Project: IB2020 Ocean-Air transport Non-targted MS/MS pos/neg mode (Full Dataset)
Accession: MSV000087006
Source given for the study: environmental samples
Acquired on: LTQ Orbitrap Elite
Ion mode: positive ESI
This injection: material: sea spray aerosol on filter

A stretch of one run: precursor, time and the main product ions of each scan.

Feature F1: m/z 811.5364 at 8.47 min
811.5354 | 10000

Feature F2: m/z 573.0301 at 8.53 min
345.0070 | 428; 343.0098 | 1506; 267.0021 | 2981; 247.0300 | 456; 245.0333 | 1375; 201.0073 | 583
169.0255 | 10000; 143.0100 | 448; 124.9994 | 8433

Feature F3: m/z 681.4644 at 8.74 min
681.4634 | 10000; 680.4605 | 3247

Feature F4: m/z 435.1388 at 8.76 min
435.1425 | 729; 430.1335 | 3958; 412.1225 | 5029; 407.1173 | 10000; 394.1100 | 607; 389.1066 | 2559
369.0806 | 1106

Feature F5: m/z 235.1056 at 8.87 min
235.1058 | 10000; 152.0421 | 248; 151.0388 | 5469; 111.0534 | 2192

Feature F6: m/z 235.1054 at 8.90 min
235.1056 | 10000; 151.0387 | 4512; 111.0533 | 1725

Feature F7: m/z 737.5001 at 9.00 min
737.6622 | 279; 737.6124 | 318; 737.4996 | 10000

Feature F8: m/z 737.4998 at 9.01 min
737.4999 | 10000

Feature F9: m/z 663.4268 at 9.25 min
663.5662 | 279; 663.4268 | 10000

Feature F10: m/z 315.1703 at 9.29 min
315.1706 | 10000; 186.1647 | 376; 171.0891 | 613; 170.0855 | 8047; 154.1083 | 4358; 153.1022 | 396
114.9611 | 448

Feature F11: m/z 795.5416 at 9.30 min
795.5411 | 10000

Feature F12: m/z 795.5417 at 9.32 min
795.5413 | 10000

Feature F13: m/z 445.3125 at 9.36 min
445.3124 | 10000; 444.2977 | 1232

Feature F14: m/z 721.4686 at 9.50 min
721.4681 | 10000; 374.1627 | 70; 373.1594 | 295; 372.1646 | 268; 371.1607 | 340

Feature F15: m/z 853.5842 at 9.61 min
853.5833 | 10000; 378.9666 | 51

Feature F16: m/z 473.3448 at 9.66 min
473.3499 | 10000; 455.3098 | 98; 415.3029 | 68; 109.1005 | 62; 95.0853 | 56

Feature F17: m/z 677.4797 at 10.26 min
677.6227 | 290; 677.4788 | 10000

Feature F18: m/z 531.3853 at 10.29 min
531.3851 | 10000

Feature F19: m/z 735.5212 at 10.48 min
735.6855 | 303; 735.6333 | 274; 735.5220 | 10000

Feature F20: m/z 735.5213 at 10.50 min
735.5218 | 10000

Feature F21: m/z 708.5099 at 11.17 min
650.2191 | 4806; 633.2404 | 3926; 613.5467 | 3597; 593.9617 | 3610; 551.3279 | 10000; 495.2623 | 6410
429.8834 | 3673; 307.2581 | 4941; 303.8396 | 3986; 144.0473 | 3722; 102.0493 | 3939; 77.0296 | 2895
62.0887 | 2739; 61.9126 | 3017; 50.9564 | 2740; 50.9260 | 3238

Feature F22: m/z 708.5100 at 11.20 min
663.4504 | 630; 607.3879 | 3438; 551.3268 | 9771; 495.2643 | 10000; 439.2009 | 815; 133.0852 | 422
73.0286 | 409

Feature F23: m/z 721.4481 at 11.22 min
721.4575 | 10000; 312.8518 | 382; 152.0262 | 374; 89.0596 | 646; 69.0450 | 818

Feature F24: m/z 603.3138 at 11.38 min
603.3073 | 10000; 523.3542 | 107; 521.3729 | 87; 483.3654 | 287; 345.3566 | 53; 277.1763 | 84
275.9036 | 69; 125.8778 | 59; 76.0417 | 52

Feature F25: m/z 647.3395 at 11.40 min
647.3392 | 10000; 567.3782 | 95; 565.3872 | 80; 528.3898 | 93; 527.3906 | 366; 484.1562 | 62
112.9117 | 72; 69.0445 | 65

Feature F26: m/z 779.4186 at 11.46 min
779.4128 | 10000; 738.5959 | 186; 659.4596 | 201; 611.6810 | 141; 265.2921 | 135; 215.9871 | 135
206.0774 | 125; 163.1454 | 134; 159.1170 | 132; 139.0035 | 126; 105.0691 | 126; 103.8926 | 129
99.0797 | 137; 96.8904 | 127; 81.9474 | 132; 69.0446 | 213

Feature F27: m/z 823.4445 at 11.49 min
823.4395 | 10000; 817.1700 | 151; 703.4838 | 226; 617.7838 | 133; 566.3865 | 145; 389.9040 | 156
371.2718 | 127; 281.1708 | 126; 200.1497 | 132; 180.1184 | 138; 133.9766 | 139; 76.9468 | 209
71.9294 | 114; 64.0602 | 109; 56.9412 | 102

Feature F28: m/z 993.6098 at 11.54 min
993.6078 | 10000; 881.4647 | 386; 735.4184 | 309; 681.3809 | 1030; 536.3223 | 271; 535.3217 | 1505
481.2773 | 1421; 313.2382 | 685

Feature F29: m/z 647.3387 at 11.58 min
647.3345 | 10000; 591.3614 | 217; 565.3999 | 121; 535.2949 | 296; 532.0447 | 103; 527.3896 | 320
518.0494 | 123; 489.3539 | 306; 475.3371 | 207; 391.2104 | 194; 321.2416 | 195; 319.2213 | 119
257.8127 | 96; 254.7879 | 170; 214.8591 | 99; 137.0956 | 159; 86.9306 | 105; 69.0451 | 209

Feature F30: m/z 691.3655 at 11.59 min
691.3563 | 10000; 653.2575 | 121; 571.4128 | 239; 548.9525 | 138; 461.1071 | 122; 355.2826 | 123
298.2010 | 134; 252.9618 | 121; 243.3011 | 141; 238.8250 | 134; 212.7735 | 122; 79.0542 | 133

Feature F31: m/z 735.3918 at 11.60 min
701.1492 | 7620; 623.0704 | 8598; 615.4322 | 10000; 483.3640 | 8199; 305.7843 | 7825; 284.0921 | 8245
257.8978 | 9194; 229.2022 | 9118; 207.9155 | 8808; 196.0222 | 8077; 195.9618 | 9001; 184.2218 | 8866
99.9924 | 9261; 59.9263 | 7914

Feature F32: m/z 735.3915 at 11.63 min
699.4523 | 9950; 629.9836 | 6442; 615.4350 | 6776; 472.4653 | 6461; 456.4276 | 6300; 423.2688 | 10000
340.3123 | 6326; 313.2367 | 6587; 289.2804 | 5982; 265.0470 | 6530; 214.0849 | 6990; 121.1014 | 6700
91.0830 | 6020; 88.8838 | 6505; 54.9521 | 5894

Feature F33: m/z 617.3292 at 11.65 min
617.3290 | 10000; 537.3651 | 100; 511.2844 | 52; 498.3817 | 76; 497.3788 | 344; 479.1956 | 61
397.2923 | 75; 305.2061 | 93; 291.1896 | 83

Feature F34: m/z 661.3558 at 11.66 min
661.3562 | 10000; 541.4083 | 364; 489.3538 | 575; 405.2236 | 233; 383.2388 | 92; 349.2353 | 78
326.9449 | 50; 298.1585 | 52; 195.0995 | 188; 87.0485 | 56; 82.9200 | 51

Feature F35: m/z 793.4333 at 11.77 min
793.4249 | 10000; 224.8563 | 297; 110.9327 | 292; 97.1009 | 285

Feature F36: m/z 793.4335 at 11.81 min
531.1095 | 5955; 525.9264 | 6244; 505.9664 | 5099; 477.7805 | 5376; 463.2750 | 5218; 438.4630 | 5301
413.9031 | 5757; 398.7788 | 5792; 393.8143 | 5487; 336.6640 | 6581; 210.8467 | 5143; 124.1514 | 5067
92.1055 | 10000; 61.0573 | 5380

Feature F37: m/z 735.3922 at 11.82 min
735.3850 | 10000; 671.8992 | 308; 658.4193 | 339; 629.5754 | 382; 615.4465 | 335; 585.4349 | 336
542.0168 | 320; 521.5496 | 329; 498.5322 | 355; 371.0287 | 305; 338.6501 | 354; 200.2135 | 345
186.1227 | 370; 164.1561 | 323; 159.8002 | 328; 144.8932 | 366; 127.1232 | 381; 108.9398 | 319

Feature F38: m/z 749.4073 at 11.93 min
715.8334 | 9728; 486.2457 | 10000; 344.0258 | 8305; 186.9538 | 9094; 126.0319 | 8230; 115.0271 | 7873
54.9205 | 7260; 52.0550 | 7143

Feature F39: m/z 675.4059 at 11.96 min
609.1254 | 3027; 521.5514 | 3039; 503.3656 | 10000; 443.3185 | 3117; 323.9524 | 3257; 290.3506 | 3326
279.8429 | 3713; 251.0213 | 3344; 231.0114 | 3204; 195.0974 | 3892; 153.8448 | 3246; 69.0444 | 2933
68.0827 | 2847; 68.0795 | 2757

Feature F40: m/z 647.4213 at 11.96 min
647.4162 | 10000; 591.3578 | 7480; 536.2974 | 415; 535.2953 | 8022; 479.2328 | 2269; 423.1728 | 325

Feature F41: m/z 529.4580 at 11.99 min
529.4538 | 10000; 517.5385 | 177; 492.9579 | 186; 468.0103 | 215; 340.2956 | 173; 290.9883 | 176
268.7862 | 180; 261.9178 | 168; 261.1472 | 257; 200.9328 | 294; 178.8879 | 181; 152.0205 | 175
99.9241 | 163; 70.9405 | 170; 69.9859 | 178; 63.9519 | 163; 59.9953 | 168; 51.0226 | 150

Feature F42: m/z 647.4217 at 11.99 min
636.8755 | 2293; 611.2964 | 2855; 591.3525 | 8258; 535.2950 | 10000; 481.7509 | 2531; 479.2281 | 4588
442.4243 | 2205; 378.1131 | 2257; 313.2379 | 2290; 307.2207 | 2165; 209.0791 | 2570; 195.1033 | 1977
175.9171 | 2558; 69.0448 | 2598; 64.9391 | 2157

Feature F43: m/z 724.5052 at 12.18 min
679.4478 | 557; 623.3845 | 3735; 605.3736 | 445; 585.3297 | 649; 567.3220 | 10000; 551.3279 | 2057
549.3110 | 545; 529.2701 | 589; 511.2598 | 9043; 495.2651 | 3489; 493.2458 | 447; 455.1973 | 547
439.2024 | 1069

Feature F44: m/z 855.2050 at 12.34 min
855.2038 | 10000; 671.9053 | 508; 653.7573 | 545; 396.8703 | 536; 276.9370 | 440; 173.7939 | 464
166.9766 | 436; 163.1932 | 426; 104.1221 | 452; 63.9473 | 400; 62.0903 | 374; 56.9968 | 413

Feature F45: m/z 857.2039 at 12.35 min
857.1990 | 10000; 786.5911 | 706; 749.7040 | 780; 654.6160 | 737; 443.9395 | 643; 411.2658 | 646
408.3478 | 612; 388.3553 | 748; 334.2198 | 687; 286.2770 | 694; 210.9991 | 667; 200.1058 | 608
129.8664 | 775; 124.0275 | 632; 100.8749 | 626; 91.9814 | 623; 89.9739 | 676; 56.9470 | 555

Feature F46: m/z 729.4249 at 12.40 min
729.4210 | 10000; 709.8491 | 146; 695.8760 | 136; 683.4161 | 1169; 615.5317 | 154; 573.6630 | 157
428.7445 | 131; 326.2684 | 139; 220.9858 | 149; 188.9176 | 131; 181.2283 | 132; 109.8924 | 143
103.0887 | 136; 74.8798 | 122; 57.8898 | 130

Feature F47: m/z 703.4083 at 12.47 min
685.3968 | 858; 671.3817 | 10000; 655.3467 | 460; 645.3652 | 1316; 631.3109 | 428; 483.2266 | 2242
481.2478 | 529; 447.3073 | 592; 293.0904 | 470; 277.0596 | 535

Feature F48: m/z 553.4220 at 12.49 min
313.1801 | 1279; 287.1611 | 504; 269.1505 | 10000

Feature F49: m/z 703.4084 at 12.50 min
685.3914 | 901; 671.3807 | 10000; 655.3464 | 426; 645.3646 | 1242; 631.3046 | 449; 497.2752 | 471
483.2262 | 2217; 481.2436 | 440; 447.3069 | 1305; 293.0887 | 621; 277.0587 | 742; 153.0519 | 597

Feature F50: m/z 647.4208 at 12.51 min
647.4240 | 3862; 591.3581 | 8481; 535.2956 | 10000; 479.2356 | 1780

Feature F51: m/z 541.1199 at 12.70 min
541.1183 | 10000; 385.9977 | 526; 197.8300 | 408; 142.9376 | 424; 115.1177 | 383; 83.0883 | 343
73.9634 | 321; 54.0337 | 275

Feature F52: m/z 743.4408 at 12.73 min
743.4391 | 10000; 716.9250 | 385; 452.8367 | 376; 260.1300 | 396; 169.8337 | 387; 159.8491 | 446
159.1550 | 356; 129.1214 | 347; 120.9289 | 417; 105.0405 | 371; 63.8874 | 334; 59.9944 | 397

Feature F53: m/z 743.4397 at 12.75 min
743.4368 | 10000; 457.3867 | 496; 452.3188 | 424; 447.0699 | 468; 345.6846 | 485; 252.9234 | 529
214.9398 | 494; 144.8893 | 444; 124.1104 | 412; 104.9731 | 469; 61.0434 | 443

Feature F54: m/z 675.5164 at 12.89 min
675.5208 | 10000; 565.8848 | 367; 545.4548 | 2480; 523.4711 | 4932; 447.3069 | 3953; 433.2920 | 644
425.3277 | 1700; 419.2757 | 5327; 411.3108 | 684; 397.2906 | 1488; 395.2766 | 357; 381.4073 | 378
269.2275 | 378; 174.0396 | 427; 153.0518 | 4011; 152.0215 | 549; 118.0034 | 351; 100.9023 | 349

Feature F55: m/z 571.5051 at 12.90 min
499.0507 | 2907; 356.3181 | 2855; 339.0802 | 2717; 301.1809 | 2959; 292.8851 | 3008; 193.1949 | 2613
185.0158 | 3244; 177.1749 | 2823; 177.1106 | 4805; 173.0443 | 2759; 133.0849 | 9727; 125.1670 | 2481
96.9175 | 2792; 89.0591 | 10000; 69.9511 | 2653; 65.9952 | 2498

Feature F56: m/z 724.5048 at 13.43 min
699.0741 | 656; 697.3270 | 764; 623.3754 | 2163; 584.4941 | 662; 567.3215 | 10000; 566.4561 | 740
511.2603 | 9263; 510.7973 | 679; 451.7805 | 740; 384.3825 | 759; 325.1957 | 635; 265.7848 | 619
236.8840 | 634; 182.8406 | 714; 117.8929 | 598; 102.0511 | 587; 98.0643 | 581; 84.0026 | 651

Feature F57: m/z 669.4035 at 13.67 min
669.4032 | 10000; 312.2975 | 1217; 311.2941 | 4077; 284.2661 | 1011; 283.2628 | 4546

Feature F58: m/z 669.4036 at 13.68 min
669.4019 | 10000; 312.2965 | 1165; 311.2935 | 4185; 284.2659 | 1064; 283.2623 | 4131

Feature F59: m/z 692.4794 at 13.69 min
647.4200 | 1127; 591.3583 | 4048; 535.2953 | 10000; 479.2332 | 8994; 423.1702 | 768; 309.2778 | 1602

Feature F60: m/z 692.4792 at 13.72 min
647.4177 | 889; 591.3582 | 3022; 535.2952 | 10000; 479.2335 | 9492; 423.1717 | 989; 309.2782 | 4834

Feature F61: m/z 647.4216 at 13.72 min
591.3608 | 794; 535.2952 | 4614; 479.2336 | 10000; 423.1714 | 2372

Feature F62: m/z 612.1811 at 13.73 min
420.9926 | 2203; 375.0777 | 1982; 373.0785 | 1277; 357.0668 | 10000; 356.0695 | 3562; 355.0687 | 6504
305.0190 | 1013; 303.0191 | 1460; 301.0582 | 3540; 300.0610 | 1859; 299.0608 | 3674; 287.0092 | 1472
285.0091 | 2057; 241.0912 | 2788; 240.0952 | 1842; 239.0943 | 6128; 167.0550 | 3311; 91.0569 | 4465

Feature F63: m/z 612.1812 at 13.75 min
420.9919 | 1975; 375.0771 | 2057; 373.0790 | 1239; 357.0665 | 10000; 356.0692 | 3613; 355.0687 | 5732
303.0192 | 1365; 301.0580 | 3318; 300.0611 | 1633; 299.0604 | 3494; 287.0098 | 1343; 285.0080 | 1829
241.0911 | 2542; 240.0950 | 1702; 239.0942 | 5400; 167.0549 | 3000; 149.0442 | 1021; 91.0569 | 4285

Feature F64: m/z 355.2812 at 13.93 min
355.2800 | 10000; 308.8997 | 829; 285.0234 | 235; 250.2889 | 323; 211.0278 | 205; 197.8353 | 228
195.1061 | 206; 185.9185 | 227; 175.1237 | 201; 167.1340 | 246; 164.9852 | 216; 156.0510 | 236
149.9424 | 230; 119.0220 | 256; 113.1311 | 231; 92.9479 | 204; 90.9763 | 404; 69.9762 | 243

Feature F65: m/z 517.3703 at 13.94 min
517.3762 | 10000; 479.3590 | 458; 414.0636 | 470; 407.1829 | 485; 371.1615 | 3237; 280.8611 | 485
205.2457 | 443; 173.8305 | 407; 126.1228 | 462; 70.9881 | 393; 61.9624 | 436; 58.0325 | 477
51.9581 | 394

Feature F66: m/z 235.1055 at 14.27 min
235.1054 | 10000; 151.0385 | 4365; 131.9736 | 460; 113.9633 | 211; 111.0531 | 1525

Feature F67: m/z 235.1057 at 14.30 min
235.1056 | 10000; 151.0386 | 4944; 131.9740 | 459; 113.9634 | 239; 111.0532 | 1514

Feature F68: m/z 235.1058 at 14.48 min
235.1054 | 10000; 151.0385 | 4819; 131.9737 | 194; 111.0531 | 1677

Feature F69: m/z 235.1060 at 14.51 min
235.1057 | 10000; 151.0386 | 4790; 131.9740 | 244; 111.0531 | 1667

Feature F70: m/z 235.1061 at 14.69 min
235.1059 | 10000; 151.0387 | 4902; 131.9739 | 246; 111.0533 | 1698

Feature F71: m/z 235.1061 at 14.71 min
235.1056 | 10000; 151.0386 | 4746; 131.9742 | 280; 111.0532 | 1685

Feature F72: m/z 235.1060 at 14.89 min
235.1055 | 10000; 151.0385 | 4861; 111.0531 | 1660

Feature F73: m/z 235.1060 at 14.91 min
235.1055 | 10000; 151.0385 | 4819; 111.0531 | 1632

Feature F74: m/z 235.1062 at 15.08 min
235.1055 | 10000; 151.0386 | 4607; 111.0532 | 1559

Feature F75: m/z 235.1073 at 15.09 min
235.1054 | 10000; 151.0385 | 4888; 111.0532 | 1763
